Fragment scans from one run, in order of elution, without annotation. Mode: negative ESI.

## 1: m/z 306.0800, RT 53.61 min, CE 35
272.157 100
254.066 87
288.105 64
287.249 33
143.016 11
177.081 9
178.951 8
210.068 6
127.961 6
159.868 6
171.065 5
269.197 5
270.090 3
242.073 3

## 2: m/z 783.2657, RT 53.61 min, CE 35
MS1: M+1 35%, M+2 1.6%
752.996 100
684.778 82
420.447 79
746.447 71
725.976 49
306.306 49
767.680 38
697.466 34
623.313 34
568.610 33
641.538 32
766.797 31
727.103 29
705.572 28

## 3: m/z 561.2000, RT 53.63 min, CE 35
508.457 100
509.490 28
543.287 16
486.458 12
543.959 11
515.142 10
529.527 9
525.073 8
366.437 7
517.354 7
498.165 6
357.428 6
534.034 5
390.071 4

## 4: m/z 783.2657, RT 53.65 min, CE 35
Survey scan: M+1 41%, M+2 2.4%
672.870 100
640.572 88
684.988 71
338.746 60
742.373 45
766.637 33
708.249 30
611.394 29
753.363 26
647.197 25
487.385 23
741.471 22
567.283 20
618.281 19

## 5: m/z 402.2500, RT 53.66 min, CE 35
327.363 100
384.235 43
358.356 26
309.301 21
366.259 17
364.077 10
265.216 9
340.355 7
345.222 6
356.787 4
359.098 4
291.275 3
388.356 3
283.000 2

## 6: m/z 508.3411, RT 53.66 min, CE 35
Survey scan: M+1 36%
464.215 100
490.043 31
472.062 27
470.152 16
373.228 16
491.170 12
293.240 12
368.372 10
272.923 10
476.232 9
388.140 8
215.089 8
310.780 8
224.117 8

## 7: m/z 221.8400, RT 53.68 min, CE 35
203.847 100
202.962 21
178.130 13
206.055 9
182.871 5
177.181 3
185.184 3
150.131 2

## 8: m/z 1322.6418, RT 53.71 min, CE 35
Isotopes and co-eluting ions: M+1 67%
1292.670 100
1304.489 49
1131.581 32
934.552 20
1100.790 13
633.423 9
1305.508 9
915.588 9
1101.750 8
1136.630 7
907.525 6
681.442 6
990.683 6
877.592 5

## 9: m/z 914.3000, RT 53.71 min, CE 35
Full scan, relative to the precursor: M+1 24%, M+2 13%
664.289 100
641.176 65
852.358 41
896.054 39
751.365 18
785.147 15
851.504 9
861.174 8
607.290 6
341.251 6
650.523 5
839.667 5
808.567 5
676.500 5

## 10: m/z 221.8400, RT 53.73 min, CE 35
203.823 100
177.049 12
204.854 5
187.076 3
206.238 3
193.088 3
109.102 2
137.117 2

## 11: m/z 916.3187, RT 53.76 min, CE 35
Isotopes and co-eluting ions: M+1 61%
642.029 100
306.202 81
898.256 77
328.300 55
643.352 54
609.334 54
710.138 49
665.351 46
853.674 39
862.331 31
787.120 28
675.799 27
664.132 27
871.504 24

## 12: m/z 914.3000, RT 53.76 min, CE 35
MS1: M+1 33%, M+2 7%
664.308 100
641.261 77
852.314 49
751.291 29
896.182 27
624.937 20
597.201 16
607.091 13
833.221 13
785.413 12
835.291 7
620.544 7
870.057 6
878.290 6

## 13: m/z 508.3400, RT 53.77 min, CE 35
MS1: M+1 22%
283.299 100
464.308 12
472.258 6
490.278 6
470.238 5
440.066 2
225.913 2
451.062 2

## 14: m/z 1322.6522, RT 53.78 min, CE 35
1292.595 100
1304.591 59
934.554 37
1131.453 24
907.681 19
915.734 13
1144.496 11
1100.833 11
1113.518 10
1049.298 8
633.746 8
945.190 8
1132.581 7
1101.893 7

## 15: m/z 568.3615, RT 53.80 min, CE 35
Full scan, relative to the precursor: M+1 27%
508.398 100

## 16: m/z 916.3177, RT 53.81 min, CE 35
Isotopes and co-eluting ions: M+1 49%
854.148 100
898.626 71
609.444 53
897.683 52
306.115 30
598.382 29
607.629 29
753.139 29
673.574 27
599.519 24
892.596 18
665.402 17
666.554 17
869.884 15

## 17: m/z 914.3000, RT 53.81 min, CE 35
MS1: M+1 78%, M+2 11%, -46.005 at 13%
641.410 100
664.230 69
896.349 37
751.566 28
784.990 27
852.557 19
870.404 15
609.441 13
459.499 8
888.478 8
851.812 7
743.199 7
774.236 6
638.422 6

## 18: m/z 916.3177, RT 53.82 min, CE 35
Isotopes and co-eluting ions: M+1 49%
644.303 100
901.495 65
708.201 64
872.826 63
899.088 40
871.126 35
574.154 32
610.175 29
805.528 27
307.097 20
900.112 15
574.876 12
648.164 11
306.032 10

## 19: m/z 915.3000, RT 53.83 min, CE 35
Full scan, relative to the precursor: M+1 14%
665.389 100
897.165 98
853.094 60
752.322 57
642.420 54
641.113 49
786.336 49
664.365 33
663.236 28
850.748 27
849.970 22
597.122 19
610.549 16
872.550 16

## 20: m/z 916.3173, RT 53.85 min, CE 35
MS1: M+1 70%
665.202 100
306.136 76
869.276 72
753.524 69
643.530 45
691.508 45
666.202 42
641.655 36
521.360 31
856.809 23
642.270 20
787.412 18
609.738 17
563.359 16

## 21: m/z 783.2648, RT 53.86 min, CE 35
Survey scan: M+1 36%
594.319 100
765.705 92
765.045 84
567.792 71
305.963 60
764.293 54
737.008 52
738.661 39
747.877 36
573.263 23
434.061 21
544.476 20
546.280 18
739.274 17

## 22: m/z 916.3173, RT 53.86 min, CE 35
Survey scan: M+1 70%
898.731 100
608.226 41
899.386 41
870.980 36
896.023 35
895.008 34
622.409 30
665.414 24
778.856 24
914.612 23
609.931 23
664.260 22
725.567 19
642.079 18

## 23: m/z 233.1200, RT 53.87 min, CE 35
215.086 100

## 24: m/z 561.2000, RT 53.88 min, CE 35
508.481 100
509.462 26
542.954 18
510.411 18
515.574 16
514.772 11
525.103 8
518.276 8
543.707 8
526.047 6
493.253 5
503.593 4
517.246 4
477.293 4

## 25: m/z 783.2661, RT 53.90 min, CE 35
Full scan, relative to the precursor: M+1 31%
739.155 100
737.080 90
680.510 85
721.822 71
765.480 67
675.808 56
652.015 45
405.108 43
751.969 43
687.071 40
718.695 36
510.269 31
658.540 30
545.404 28

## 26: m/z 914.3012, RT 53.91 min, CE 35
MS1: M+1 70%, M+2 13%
642.235 100
853.379 69
664.846 64
665.546 45
891.442 44
871.364 38
897.282 37
786.262 29
639.330 17
796.370 17
460.466 16
641.109 15
391.198 14
708.326 14

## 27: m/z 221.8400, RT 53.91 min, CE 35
203.774 100
177.094 15
177.981 10
179.052 8
206.113 6
158.883 6
151.115 3
193.857 3
153.006 3
207.193 2

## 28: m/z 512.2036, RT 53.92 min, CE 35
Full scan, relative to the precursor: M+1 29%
373.309 100
375.279 47
476.275 28
480.184 25
436.345 10
494.059 7
468.228 5
329.092 5
450.387 4
331.219 4
255.071 3
498.377 3
412.270 2
463.353 2

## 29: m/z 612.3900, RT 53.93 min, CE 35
508.503 100
557.976 8
501.153 6
431.501 6
522.413 5
594.039 4
281.069 4
492.590 4
568.137 3
551.906 3
347.024 2
500.114 2
576.224 2
407.201 2

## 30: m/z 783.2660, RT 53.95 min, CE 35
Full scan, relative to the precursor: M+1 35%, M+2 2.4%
693.247 100
306.159 70
747.086 68
764.986 57
662.395 54
737.391 53
739.030 49
519.403 38
539.621 37
278.927 36
301.041 36
733.751 32
506.442 31
748.560 21

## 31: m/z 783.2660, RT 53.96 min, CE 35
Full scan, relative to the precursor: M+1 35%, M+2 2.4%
652.484 100
306.156 39
696.071 33
740.552 32
722.004 28
610.298 25
380.984 21
765.475 20
724.539 15
748.040 15
728.795 14
750.054 14
757.634 13
581.272 12

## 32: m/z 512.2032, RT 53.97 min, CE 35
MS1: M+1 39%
373.254 100
375.265 44
480.263 22
436.351 16
476.081 14
468.382 7
494.258 5
450.240 5
476.907 4
472.398 3
466.018 3
439.117 3
255.121 2
324.213 2

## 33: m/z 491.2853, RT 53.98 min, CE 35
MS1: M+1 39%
311.302 100
456.248 94
455.376 87
473.237 58
454.150 35
329.375 27
445.353 19
327.340 17
447.255 13
448.149 11
285.259 11
325.983 11
476.515 11
459.206 9

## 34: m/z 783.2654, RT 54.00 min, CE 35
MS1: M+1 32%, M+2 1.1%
765.552 100
701.415 39
360.906 26
306.360 24
754.485 22
635.630 21
747.884 18
762.047 16
710.542 16
672.507 16
425.074 15
766.371 14
755.857 13
702.480 13

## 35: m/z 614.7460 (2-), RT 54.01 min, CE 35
571.440 100
570.818 14
568.760 10
528.349 6
509.386 6
597.269 5
285.508 4
569.854 4
440.212 3
470.778 3
279.385 3
577.014 3
585.372 2
510.253 2

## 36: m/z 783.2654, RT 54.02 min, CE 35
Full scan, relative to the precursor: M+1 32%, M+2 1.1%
738.980 100
429.205 64
685.025 48
723.059 45
766.898 37
579.150 34
687.705 32
259.144 29
307.902 20
755.062 19
763.162 19
734.621 19
748.795 18
472.550 18

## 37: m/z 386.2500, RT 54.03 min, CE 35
368.262 100
350.198 66
356.346 27
369.195 26
340.145 19
371.170 18
359.277 18
351.200 13
342.037 12
341.039 10
367.154 9
343.188 8
348.225 7
372.238 7

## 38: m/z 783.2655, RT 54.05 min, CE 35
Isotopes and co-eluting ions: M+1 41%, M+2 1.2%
711.962 100
766.034 86
609.422 50
696.220 49
393.372 47
765.193 39
711.291 33
706.067 31
724.035 30
681.158 28
307.131 27
668.538 19
631.244 17
585.466 13

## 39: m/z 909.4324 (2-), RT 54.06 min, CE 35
805.645 100
790.430 16
791.091 12
796.679 8
885.636 7
891.573 4
806.476 2

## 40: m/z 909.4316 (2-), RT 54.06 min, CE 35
805.423 100
790.442 23
796.433 11
885.479 10
806.075 10
891.386 4

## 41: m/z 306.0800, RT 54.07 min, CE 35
272.168 100
254.091 66
288.224 58
287.164 23
128.073 11
177.102 10
159.927 9
210.152 9
270.133 7
142.909 4
213.034 3
267.850 3
228.236 3

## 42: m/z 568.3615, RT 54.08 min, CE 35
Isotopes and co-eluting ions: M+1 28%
509.415 100
510.416 37
508.392 11
534.194 3
552.131 2
527.213 2

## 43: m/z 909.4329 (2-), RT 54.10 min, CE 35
805.457 100
790.432 23
885.563 11
796.456 6
891.381 4
797.098 3

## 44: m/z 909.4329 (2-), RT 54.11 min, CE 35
805.631 100
790.652 31
885.615 13
796.568 10
891.625 4

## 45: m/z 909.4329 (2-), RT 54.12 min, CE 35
806.192 100
790.840 23
805.493 17
886.088 10
791.632 8
891.957 7
796.809 7
797.544 4

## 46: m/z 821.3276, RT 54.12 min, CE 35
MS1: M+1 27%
777.358 100
803.469 9
802.823 4
733.219 4
721.544 4
663.427 3
445.141 3
719.073 2

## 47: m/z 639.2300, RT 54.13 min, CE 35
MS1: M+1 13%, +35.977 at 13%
476.272 100
338.216 16
477.275 14
460.325 12
337.268 7
623.936 5
461.217 5
592.994 5
313.179 4
500.331 3
352.286 3
515.301 3
595.599 3
624.577 2

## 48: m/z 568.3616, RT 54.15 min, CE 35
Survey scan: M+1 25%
508.354 100

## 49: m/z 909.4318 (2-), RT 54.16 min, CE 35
805.726 100
790.583 28
796.748 8
885.655 8
891.767 6

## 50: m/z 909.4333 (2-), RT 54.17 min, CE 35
805.482 100
790.434 33
885.482 14
796.530 10
891.374 7
791.087 3

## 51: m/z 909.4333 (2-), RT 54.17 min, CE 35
805.995 100
790.933 13
886.153 10
796.846 5
797.523 5
791.616 4
891.820 4

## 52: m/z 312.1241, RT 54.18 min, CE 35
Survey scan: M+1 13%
178.002 100
297.169 76
134.946 40
177.171 23
293.183 14
269.988 13
294.322 11
239.119 11
179.110 9
175.994 9
298.273 7
133.024 7
296.344 6
276.981 6

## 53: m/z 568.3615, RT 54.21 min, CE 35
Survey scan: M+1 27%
508.370 100

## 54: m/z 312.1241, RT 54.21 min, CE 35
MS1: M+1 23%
297.092 100
177.969 68
135.035 36
176.046 15
147.996 14
270.047 13
294.189 11
179.010 9
176.986 6
293.359 6
191.125 5
253.179 5
189.990 4
175.048 4

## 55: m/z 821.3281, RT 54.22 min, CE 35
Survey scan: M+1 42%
777.467 100
803.248 8
663.414 5
769.141 5
782.349 3
759.176 3
784.874 3
733.325 3
514.215 3
545.607 3
785.540 2
503.288 2

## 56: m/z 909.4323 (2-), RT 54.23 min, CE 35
805.838 100
806.527 39
790.912 34
796.829 12
886.096 10
791.589 9
892.544 3
797.657 3

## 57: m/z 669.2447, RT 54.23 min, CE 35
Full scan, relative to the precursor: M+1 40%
506.270 100
515.294 20
529.318 5
490.406 5
575.348 5
596.892 4
637.000 4
352.303 4
651.700 3
507.244 3
635.868 3
489.747 2
517.508 2
619.274 2

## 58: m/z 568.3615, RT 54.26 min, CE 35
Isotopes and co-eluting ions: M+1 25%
508.394 100

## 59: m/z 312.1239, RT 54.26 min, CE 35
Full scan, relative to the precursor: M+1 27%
297.192 100
178.110 77
135.050 55
270.067 16
190.945 12
176.092 11
294.121 10
148.078 9
293.145 9
251.205 5
253.229 5
267.262 5
298.188 4
271.291 4

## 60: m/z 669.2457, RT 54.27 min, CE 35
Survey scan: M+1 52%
506.316 100
515.422 12
514.625 9
575.107 6
637.395 5
352.137 5
490.307 5
529.336 5
474.206 4
632.378 4
623.343 4
337.249 3
463.337 3
338.181 3

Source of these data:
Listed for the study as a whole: food metagenome, blank sample
Acquired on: LTQ-FT (Thermo Fisher Scientific)
Sample: organism: food metagenome; food: Pork sausage Vienna
Study: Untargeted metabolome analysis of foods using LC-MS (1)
